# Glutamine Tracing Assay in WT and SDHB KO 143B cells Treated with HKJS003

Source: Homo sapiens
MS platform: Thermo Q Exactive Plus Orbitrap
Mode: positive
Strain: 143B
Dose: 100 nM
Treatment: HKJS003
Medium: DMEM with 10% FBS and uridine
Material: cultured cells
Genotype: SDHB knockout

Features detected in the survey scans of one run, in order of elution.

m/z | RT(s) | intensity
169.170 | 398 | 4.8e4
251.201 | 398 | 3.8e4
90.092 | 399 | 5.9e5
284.099 | 399 | 3.0e5
399.250 | 399 | 7.7e4
289.206 | 399 | 4.3e4
147.044 | 400 | 5.8e5
184.181 | 400 | 3.7e5
322.055 | 400 | 2.8e5
119.074 | 400 | 1.7e5
145.097 | 400 | 6.3e4
113.060 | 400 | 4.2e4
75.058 | 402 | 5.0e5
83.061 | 402 | 4.4e5
156.102 | 402 | 3.6e5
203.223 | 402 | 1.5e5
120.066 | 402 | 4.8e4
215.158 | 402 | 4.3e4
220.133 | 402 | 3.8e4
116.066 | 403 | 5.8e5
114.067 | 403 | 4.7e5
123.092 | 403 | 1.7e5
248.027 | 403 | 1.0e5
136.022 | 403 | 9.8e4
363.090 | 403 | 9.2e4
116.056 | 403 | 8.4e4
332.175 | 403 | 8.0e4
117.139 | 403 | 5.8e4
560.471 | 403 | 5.7e4
119.075 | 405 | 4.0e5
160.035 | 405 | 3.0e5
116.082 | 405 | 1.7e5
122.096 | 405 | 1.2e5
166.049 | 405 | 9.3e4
142.948 | 405 | 8.7e4
245.150 | 405 | 8.0e4
158.100 | 405 | 7.7e4
170.096 | 405 | 7.1e4
220.925 | 405 | 5.2e4
194.118 | 406 | 5.9e5
